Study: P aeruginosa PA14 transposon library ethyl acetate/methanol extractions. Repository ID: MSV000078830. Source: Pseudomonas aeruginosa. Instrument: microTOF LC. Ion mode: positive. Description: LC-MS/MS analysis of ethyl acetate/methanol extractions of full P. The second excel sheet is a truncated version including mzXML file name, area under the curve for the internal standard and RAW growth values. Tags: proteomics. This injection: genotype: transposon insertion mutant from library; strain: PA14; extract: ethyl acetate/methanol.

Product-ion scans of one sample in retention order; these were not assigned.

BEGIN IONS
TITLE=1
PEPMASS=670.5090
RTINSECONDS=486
130.141 6
172.108 5
219.128 4
239.085 3
251.149 3
260.158 6
277.132 4
295.180 3
316.111 8
334.120 15
335.126 5
360.259 4
428.221 5
429.224 4
446.250 13
447.242 5
548.495 3
558.377 26
559.379 14
648.015 4
666.578 5
670.499 100
END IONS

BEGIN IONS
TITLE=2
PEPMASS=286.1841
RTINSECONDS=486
130.032 9
146.059 9
147.069 8
159.072 10
161.045 7
162.050 6
174.056 7
175.063 72
184.073 6
186.058 30
187.052 6
188.074 8
192.090 7
196.067 7
199.096 8
201.080 7
202.088 19
212.072 7
216.101 8
270.094 10
284.174 14
286.184 100
END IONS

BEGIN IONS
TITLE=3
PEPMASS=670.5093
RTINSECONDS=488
98.103 7
176.908 9
193.090 5
204.128 8
278.174 6
288.192 6
311.296 6
316.151 6
331.206 6
334.118 9
335.140 4
428.241 7
429.225 5
446.259 19
446.362 5
447.251 11
545.336 9
551.321 5
558.387 13
559.372 15
666.448 5
670.503 100
END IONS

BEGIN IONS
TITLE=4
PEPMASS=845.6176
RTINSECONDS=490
233.082 18
234.077 4
251.097 8
258.150 18
260.166 100
261.084 8
261.169 13
269.100 5
279.088 48
280.086 10
297.098 30
299.100 4
417.282 6
608.423 4
673.468 6
734.481 4
785.593 6
845.609 24
END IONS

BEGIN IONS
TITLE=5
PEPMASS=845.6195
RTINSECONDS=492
205.080 14
207.107 7
217.088 8
233.085 19
245.157 9
251.095 38
254.160 7
258.146 10
260.166 52
261.093 8
269.106 9
279.088 95
280.092 14
288.198 7
297.101 100
298.098 7
305.165 7
452.391 9
673.491 7
733.499 8
785.614 11
845.622 48
END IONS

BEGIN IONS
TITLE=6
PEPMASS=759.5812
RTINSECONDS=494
164.070 12
210.084 14
246.117 13
270.187 11
277.157 10
280.147 13
302.145 10
321.171 11
363.173 11
391.270 14
405.185 16
431.279 11
497.271 13
515.385 11
535.331 51
536.341 17
554.324 20
589.409 12
647.456 26
648.477 13
752.387 12
759.580 100
END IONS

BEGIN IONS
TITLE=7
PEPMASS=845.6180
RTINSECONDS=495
113.134 6
123.950 7
161.096 6
205.088 19
206.093 12
233.083 27
251.090 14
258.150 12
260.173 11
261.077 9
261.170 6
273.150 8
279.093 100
280.087 10
297.103 26
298.103 16
376.460 8
491.234 6
507.572 13
543.334 7
621.374 7
845.622 21
END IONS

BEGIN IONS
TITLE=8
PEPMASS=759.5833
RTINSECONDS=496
130.164 5
181.122 5
258.159 5
311.073 7
312.074 5
337.151 5
380.228 5
391.345 5
405.178 7
423.196 15
497.278 5
515.441 4
517.316 9
535.328 20
537.347 9
647.456 22
648.457 7
649.460 10
701.337 5
727.917 6
757.542 4
759.582 100
END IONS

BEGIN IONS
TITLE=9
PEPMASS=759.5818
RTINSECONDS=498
206.100 8
210.173 10
253.075 14
304.150 8
306.143 8
365.322 8
392.275 8
423.196 30
424.168 9
424.444 8
494.326 8
517.322 21
535.319 75
536.327 38
537.313 9
610.587 9
647.447 100
648.453 29
649.454 13
650.457 16
706.268 15
757.601 8
END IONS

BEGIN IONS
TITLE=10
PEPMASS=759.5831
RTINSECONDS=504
207.071 2
253.062 2
260.171 3
289.166 1
306.132 2
311.059 2
380.200 2
391.279 2
405.180 5
420.318 1
423.196 10
424.196 3
478.708 2
517.310 5
535.327 27
536.322 3
537.335 1
580.277 2
647.451 30
648.447 9
698.852 2
759.574 100
END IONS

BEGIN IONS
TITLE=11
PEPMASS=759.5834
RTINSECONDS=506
181.051 4
189.055 1
209.081 1
235.062 2
254.075 3
266.968 1
293.063 2
391.287 1
405.185 4
423.205 8
517.322 2
535.321 22
536.332 6
594.459 1
634.138 1
647.450 29
648.458 10
649.451 2
759.578 100
END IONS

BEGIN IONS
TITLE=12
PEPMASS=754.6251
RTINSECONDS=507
120.959 6
122.097 8
163.077 27
181.052 35
182.055 7
189.063 6
191.074 8
207.069 26
209.083 49
210.086 11
216.092 7
235.062 34
236.070 8
243.102 9
253.073 100
254.073 29
260.179 6
271.084 30
319.207 6
368.351 7
384.201 9
558.108 7
END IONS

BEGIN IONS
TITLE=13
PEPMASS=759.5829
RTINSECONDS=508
179.068 2
189.055 2
207.044 2
235.062 3
253.075 5
255.074 1
288.203 3
304.963 2
311.081 2
391.280 3
405.192 3
406.209 2
423.198 8
426.194 2
517.311 4
535.328 24
536.331 9
647.450 28
648.446 12
649.461 8
742.569 2
759.578 100
END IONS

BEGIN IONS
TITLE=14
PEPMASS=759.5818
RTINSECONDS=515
177.052 7
181.043 8
184.072 23
205.077 6
210.091 8
229.042 6
235.062 9
293.038 13
392.288 7
405.194 8
406.247 9
423.194 6
477.273 9
509.752 6
517.320 10
535.330 17
536.326 13
647.442 8
648.451 9
666.267 8
753.516 6
759.573 100
END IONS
